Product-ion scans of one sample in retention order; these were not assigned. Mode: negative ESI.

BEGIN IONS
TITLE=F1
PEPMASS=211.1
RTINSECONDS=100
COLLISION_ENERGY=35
114.3 182
120.1 25
125.9 46
130.3 109
131.0 20
142.3 105
147.7 32
152.3 121
154.2 20
155.6 137
162.3 27
166.5 59
167.4 41
170.3 114
172.4 756
174.3 999
175.3 116
182.2 32
190.2 121
192.4 785
193.2 59
211.5 25
END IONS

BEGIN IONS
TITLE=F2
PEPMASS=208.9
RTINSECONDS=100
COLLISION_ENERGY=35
130.3 163
146.3 20
148.3 41
156.4 43
172.4 999
END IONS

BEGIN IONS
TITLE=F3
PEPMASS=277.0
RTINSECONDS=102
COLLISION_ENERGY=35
114.4 777
150.2 610
164.6 222
174.6 500
186.7 166
212.6 444
236.5 777
248.6 999
END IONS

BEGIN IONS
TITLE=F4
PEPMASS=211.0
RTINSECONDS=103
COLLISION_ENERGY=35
114.4 60
142.3 25
146.5 98
156.5 60
164.4 190
172.4 999
173.9 63
174.4 291
190.3 25
192.4 310
END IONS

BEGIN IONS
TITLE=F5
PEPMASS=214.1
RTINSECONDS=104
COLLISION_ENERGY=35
127.5 166
139.1 67
145.5 112
149.2 48
152.4 236
155.4 999
156.3 220
157.3 64
167.1 59
198.4 62
END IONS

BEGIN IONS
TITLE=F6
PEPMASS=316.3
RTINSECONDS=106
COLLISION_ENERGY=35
112.3 999
137.4 21
139.3 49
147.4 35
179.3 84
203.4 21
204.4 70
225.0 203
227.2 63
269.6 140
275.4 21
276.5 21
277.4 126
297.1 49
316.5 363
END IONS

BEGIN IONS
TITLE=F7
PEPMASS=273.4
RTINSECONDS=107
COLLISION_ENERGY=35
114.3 512
139.5 230
144.0 128
148.1 77
154.4 154
158.5 256
164.3 205
172.6 563
180.4 999
182.5 179
188.3 282
192.2 102
192.8 179
204.3 410
213.4 256
214.2 102
224.2 256
226.1 102
226.7 102
227.4 308
228.3 410
232.3 230
273.5 666
END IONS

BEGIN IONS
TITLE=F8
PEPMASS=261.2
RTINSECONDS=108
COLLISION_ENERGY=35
114.3 31
146.2 43
148.3 31
154.2 43
154.7 37
156.4 52
158.5 130
192.4 173
200.3 52
202.4 322
212.3 48
214.5 999
215.4 48
216.9 21
240.6 55
242.5 32
END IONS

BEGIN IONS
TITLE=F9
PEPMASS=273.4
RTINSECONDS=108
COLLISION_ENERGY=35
113.6 320
114.3 759
126.2 60
138.2 40
140.5 220
142.4 240
153.4 240
165.9 100
167.2 210
168.3 449
170.4 399
172.4 999
188.5 310
199.2 330
204.3 270
204.8 190
212.4 529
213.1 80
213.9 150
224.3 369
226.4 419
228.9 210
232.5 539
236.3 50
252.4 789
253.3 140
254.9 190
273.7 280
END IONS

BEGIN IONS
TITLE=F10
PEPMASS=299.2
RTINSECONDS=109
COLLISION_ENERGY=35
278.3 999
END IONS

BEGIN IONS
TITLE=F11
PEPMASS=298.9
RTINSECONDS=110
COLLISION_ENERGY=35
238.2 99
299.3 999
END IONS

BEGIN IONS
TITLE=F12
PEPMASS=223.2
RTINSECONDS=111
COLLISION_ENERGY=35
116.4 235
134.5 184
138.1 110
140.4 257
150.3 286
154.4 331
155.0 301
158.4 507
160.2 66
162.3 250
163.0 316
165.4 316
174.1 154
176.3 367
178.4 360
179.2 44
180.0 59
182.3 779
186.4 713
194.5 764
202.4 999
204.2 198
205.0 176
223.4 353
END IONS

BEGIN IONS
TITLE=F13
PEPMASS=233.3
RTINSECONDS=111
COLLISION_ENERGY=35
114.4 48
130.4 128
147.6 48
154.4 48
158.4 320
164.3 80
165.3 160
166.2 96
168.5 192
186.4 999
187.7 168
192.0 96
196.3 64
204.3 88
212.7 216
217.4 64
230.2 40
END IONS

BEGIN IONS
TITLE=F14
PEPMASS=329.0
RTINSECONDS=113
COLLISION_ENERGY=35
112.1 531
114.4 672
132.1 234
136.0 47
154.4 453
158.3 281
160.4 375
170.2 156
170.7 406
177.0 281
196.0 31
206.2 125
208.0 156
210.2 31
210.8 765
216.7 485
218.2 94
224.2 422
226.4 531
228.5 890
238.4 281
244.1 312
268.4 672
282.5 797
284.5 734
288.2 593
308.5 999
310.6 828
END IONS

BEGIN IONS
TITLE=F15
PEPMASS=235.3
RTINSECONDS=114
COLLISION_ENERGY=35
106.4 81
110.2 25
116.4 61
122.2 182
146.1 45
153.2 25
166.2 96
167.5 81
170.2 20
174.3 999
174.9 278
175.9 76
188.0 25
188.6 187
190.3 30
194.4 91
195.1 25
204.5 550
214.5 202
217.3 76
235.3 66
END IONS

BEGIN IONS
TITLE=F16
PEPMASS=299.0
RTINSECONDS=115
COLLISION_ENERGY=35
238.2 615
254.6 692
278.5 999
END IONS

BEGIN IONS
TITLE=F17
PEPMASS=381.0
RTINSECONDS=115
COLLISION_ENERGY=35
118.6 56
133.1 23
155.5 71
165.4 547
171.4 999
172.5 113
182.5 25
206.6 31
212.9 26
213.5 110
216.6 34
225.5 31
236.3 78
250.4 37
276.3 34
300.6 264
312.4 28
320.4 112
334.5 176
340.5 217
360.5 132
362.4 59
END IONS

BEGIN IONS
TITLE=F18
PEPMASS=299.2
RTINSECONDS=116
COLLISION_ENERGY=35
196.6 961
238.5 999
END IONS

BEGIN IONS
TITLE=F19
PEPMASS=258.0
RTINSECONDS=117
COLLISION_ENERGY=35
114.3 229
122.2 125
145.4 250
146.9 375
155.4 229
167.6 604
171.4 166
195.2 42
196.4 291
197.3 146
209.5 291
211.5 500
213.3 250
221.4 291
225.3 291
237.6 687
239.3 999
END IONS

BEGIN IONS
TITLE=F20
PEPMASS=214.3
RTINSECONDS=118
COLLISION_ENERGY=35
127.3 60
130.8 50
155.4 999
156.1 207
214.4 210
END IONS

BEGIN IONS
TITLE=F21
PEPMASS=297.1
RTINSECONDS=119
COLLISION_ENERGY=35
110.1 38
112.2 493
132.0 114
146.2 152
152.4 303
154.2 89
162.4 582
188.4 405
191.9 152
192.6 417
195.1 177
197.3 417
205.3 341
208.3 999
216.4 405
224.2 101
228.5 594
230.2 101
232.3 531
234.6 582
236.6 683
248.4 316
256.4 771
268.3 76
276.2 708
278.3 253
279.0 51
END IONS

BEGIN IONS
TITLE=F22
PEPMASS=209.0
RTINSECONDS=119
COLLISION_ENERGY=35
124.5 27
144.3 48
156.5 102
172.5 999
188.4 62
END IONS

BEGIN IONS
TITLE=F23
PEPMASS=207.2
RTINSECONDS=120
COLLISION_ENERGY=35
118.4 301
136.3 67
138.1 29
142.3 145
155.4 73
162.3 999
163.2 161
166.4 280
169.1 31
171.4 433
178.5 259
179.3 83
186.4 192
204.8 21
END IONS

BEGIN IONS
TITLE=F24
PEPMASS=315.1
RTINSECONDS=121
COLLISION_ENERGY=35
112.3 157
170.2 119
182.3 82
186.4 153
190.3 150
210.7 82
222.2 20
226.4 187
228.2 48
230.0 20
230.6 102
246.2 51
248.3 24
250.6 147
253.8 72
254.5 72
256.6 51
266.4 58
268.5 242
270.8 75
274.3 85
282.5 999
294.4 194
299.5 99
315.3 99
END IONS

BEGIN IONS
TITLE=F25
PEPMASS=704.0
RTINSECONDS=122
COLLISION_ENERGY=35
306.5 222
314.3 296
320.2 222
323.5 389
333.4 278
340.5 259
341.1 351
343.4 240
344.7 611
346.3 278
352.6 333
364.4 314
366.2 222
367.3 278
405.6 759
406.1 333
429.5 407
433.3 222
465.5 222
475.7 296
479.4 518
486.1 222
519.5 314
583.5 278
623.6 481
643.7 444
683.5 389
703.7 999
END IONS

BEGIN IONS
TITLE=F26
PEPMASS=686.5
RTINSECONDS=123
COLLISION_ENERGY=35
326.5 189
342.7 158
380.4 168
390.1 105
392.4 242
394.5 147
406.2 105
418.6 221
422.3 105
430.5 210
432.2 210
434.2 147
462.5 263
483.3 284
485.1 410
486.6 200
500.5 147
502.4 284
504.4 189
506.5 210
522.5 116
530.4 126
542.5 221
606.5 137
626.6 126
646.5 284
666.7 389
686.6 999
END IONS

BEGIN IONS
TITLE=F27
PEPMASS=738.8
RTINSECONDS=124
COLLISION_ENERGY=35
305.3 278
329.3 266
342.5 569
360.5 303
376.2 354
386.4 519
388.3 291
406.4 316
420.5 316
426.4 278
430.2 316
436.4 569
448.4 582
450.4 392
472.3 468
474.5 999
476.5 493
494.5 809
510.4 303
534.7 392
554.6 645
574.5 531
594.6 480
658.7 582
678.7 291
698.6 354
718.7 632
738.7 809
END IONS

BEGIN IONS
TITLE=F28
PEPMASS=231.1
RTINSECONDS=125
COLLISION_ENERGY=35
124.5 106
140.3 131
142.7 131
146.5 225
156.2 200
162.6 87
166.4 94
170.5 250
182.5 100
184.4 231
190.3 269
202.4 50
210.3 999
211.0 37
212.4 69
231.3 119
END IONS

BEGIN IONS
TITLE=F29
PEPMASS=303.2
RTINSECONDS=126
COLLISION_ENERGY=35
128.4 163
132.3 292
154.6 408
170.2 75
178.4 183
196.4 795
197.1 102
198.4 340
199.4 306
214.4 333
216.2 313
218.4 183
221.2 82
222.4 530
223.2 238
226.1 68
233.9 75
234.8 217
238.4 299
242.4 490
254.2 109
256.5 190
262.5 333
264.3 170
274.2 102
282.4 999
283.3 34
284.2 190
END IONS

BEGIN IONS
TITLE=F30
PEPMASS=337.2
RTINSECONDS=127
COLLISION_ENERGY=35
118.4 226
126.2 53
140.4 104
172.2 98
180.4 85
182.9 80
186.4 194
202.4 93
204.4 151
214.4 112
216.5 93
228.3 69
230.5 146
232.4 337
248.4 122
249.1 43
256.5 151
260.0 64
272.3 61
276.3 292
290.4 135
291.0 69
292.8 69
296.3 56
297.7 106
316.4 999
318.5 414
321.7 53
END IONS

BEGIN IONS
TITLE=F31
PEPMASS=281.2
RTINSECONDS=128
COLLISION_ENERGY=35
151.6 22
192.7 21
206.4 20
218.4 26
234.6 171
236.5 999
237.7 31
262.7 35
END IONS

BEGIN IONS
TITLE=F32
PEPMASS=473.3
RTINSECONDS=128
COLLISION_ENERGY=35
346.9 999
END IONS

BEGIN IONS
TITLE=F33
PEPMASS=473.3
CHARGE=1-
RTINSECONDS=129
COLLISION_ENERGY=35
204.5 297
266.5 247
400.6 144
442.7 149
456.7 999
457.8 236
END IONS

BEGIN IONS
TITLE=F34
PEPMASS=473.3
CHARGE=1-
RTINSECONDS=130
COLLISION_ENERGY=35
204.5 498
266.5 307
442.8 142
456.7 999
457.6 211
END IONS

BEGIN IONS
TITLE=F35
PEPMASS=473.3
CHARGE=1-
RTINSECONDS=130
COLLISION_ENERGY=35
204.6 497
265.9 119
266.6 167
456.8 999
457.8 205
END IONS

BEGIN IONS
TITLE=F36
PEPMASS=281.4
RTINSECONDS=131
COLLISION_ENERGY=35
163.5 20
180.6 32
206.5 23
218.5 43
220.2 68
234.7 55
236.5 999
250.4 32
260.4 22
281.5 75
END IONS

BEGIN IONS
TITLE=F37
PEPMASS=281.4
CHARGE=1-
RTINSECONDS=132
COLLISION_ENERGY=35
116.3 31
151.5 225
154.3 106
220.6 100
236.5 999
END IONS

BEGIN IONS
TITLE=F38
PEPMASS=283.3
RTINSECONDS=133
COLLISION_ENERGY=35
118.3 428
133.1 71
154.4 100
171.0 57
174.5 100
178.8 128
179.6 171
187.2 114
194.3 185
198.5 185
202.6 228
204.1 143
212.2 143
218.3 342
220.6 457
222.4 642
238.5 271
242.3 300
246.9 999
262.1 228
262.6 185
264.6 671
267.0 43
283.5 742
END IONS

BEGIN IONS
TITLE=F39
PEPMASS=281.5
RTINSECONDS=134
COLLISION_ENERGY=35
160.3 49
176.5 25
179.4 25
179.9 27
191.9 40
220.4 31
234.6 45
235.2 31
235.7 20
236.5 999
237.5 22
238.5 22
241.1 58
243.3 45
251.9 27
261.1 40
263.3 45
281.4 247
END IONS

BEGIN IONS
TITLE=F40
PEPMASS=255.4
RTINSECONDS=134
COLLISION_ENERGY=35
201.2 181
217.2 22
219.2 999
220.4 23
255.2 43
END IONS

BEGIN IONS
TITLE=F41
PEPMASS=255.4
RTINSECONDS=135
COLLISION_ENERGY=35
170.3 26
201.2 387
217.3 25
219.2 999
220.1 80
END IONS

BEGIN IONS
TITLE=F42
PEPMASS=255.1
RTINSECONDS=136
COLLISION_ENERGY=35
120.4 53
128.4 24
142.3 104
158.3 50
166.4 39
170.4 302
194.3 27
201.3 145
202.0 59
208.3 33
217.5 107
219.2 999
234.4 77
END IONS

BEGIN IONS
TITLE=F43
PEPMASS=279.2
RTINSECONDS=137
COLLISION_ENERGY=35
122.1 500
150.6 309
157.9 264
162.4 264
174.1 73
180.7 220
190.4 147
194.5 323
197.2 264
198.4 147
214.9 999
218.3 455
219.5 118
220.3 309
221.3 176
230.0 441
234.5 235
238.3 617
238.9 147
243.3 88
258.6 191
260.6 176
261.2 353
END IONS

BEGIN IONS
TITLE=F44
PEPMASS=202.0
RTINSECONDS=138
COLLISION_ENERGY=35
164.2 999
166.2 349
167.0 37
202.3 163
END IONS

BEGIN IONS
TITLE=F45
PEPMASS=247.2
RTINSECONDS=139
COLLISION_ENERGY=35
118.3 159
140.6 179
142.2 93
174.3 86
176.4 106
176.8 26
178.4 324
180.4 218
184.4 86
186.1 26
186.6 106
198.1 79
200.4 999
202.3 99
206.2 179
206.7 93
210.5 99
218.4 271
226.3 622
END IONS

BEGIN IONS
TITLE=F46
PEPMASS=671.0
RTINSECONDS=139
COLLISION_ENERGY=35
283.6 204
304.4 275
322.4 173
358.3 173
359.8 398
394.4 367
396.4 194
398.6 306
414.3 224
422.3 754
426.5 265
438.4 204
442.5 316
446.5 469
462.6 306
466.4 683
490.5 163
506.5 958
546.8 204
550.6 235
566.6 367
570.5 275
590.6 357
612.5 224
630.7 214
632.6 224
650.5 489
670.6 999
END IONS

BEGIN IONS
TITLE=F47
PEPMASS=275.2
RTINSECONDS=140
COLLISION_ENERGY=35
100.1 44
112.2 44
120.4 122
142.4 89
148.3 133
162.9 67
170.1 133
171.0 67
174.4 78
186.0 67
186.5 155
190.3 422
194.4 544
198.5 89
204.1 178
206.4 400
210.8 22
214.3 655
215.1 67
228.5 167
232.3 244
234.4 999
246.5 44
254.3 966
255.8 56
256.4 155
257.1 111
END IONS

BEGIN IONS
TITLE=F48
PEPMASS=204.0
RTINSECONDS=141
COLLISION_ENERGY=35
127.3 366
129.3 98
143.6 239
145.3 817
157.5 141
166.2 929
168.2 999
169.1 70
183.5 169
185.2 127
END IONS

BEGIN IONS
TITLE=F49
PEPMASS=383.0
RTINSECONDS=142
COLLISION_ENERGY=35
156.2 29
171.4 999
198.4 24
209.4 120
218.4 33
238.2 78
254.5 28
258.3 29
278.3 63
298.3 30
302.2 30
302.6 100
314.7 67
316.2 33
318.2 38
322.4 176
336.7 56
342.4 70
362.5 131
END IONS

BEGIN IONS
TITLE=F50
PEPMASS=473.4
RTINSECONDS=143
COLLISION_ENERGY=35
348.2 999
452.5 937
END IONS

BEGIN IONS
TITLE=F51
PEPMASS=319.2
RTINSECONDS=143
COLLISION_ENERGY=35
138.6 128
144.1 96
154.3 168
178.4 112
180.9 64
183.2 80
190.2 184
192.3 144
194.4 256
202.9 144
205.2 72
208.0 112
214.3 407
218.3 120
222.5 168
223.3 216
232.1 128
232.6 176
234.3 112
254.3 112
256.7 480
270.3 96
272.2 240
274.4 176
278.3 607
298.3 999
299.9 288
300.6 128
END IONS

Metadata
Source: Mus musculus
MS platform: ABI Sciex 5500 QTrap
Material: embryonic eye lens
Method: EMS with IDA, negative mode, C18
Time: embryonic day 18.5
Genotype: wild type
Run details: sample source: Eye lens tissue; chromatography: Reversed phase; Thermo Accucore C18 (100 x 4.6mm, 2um)
Study: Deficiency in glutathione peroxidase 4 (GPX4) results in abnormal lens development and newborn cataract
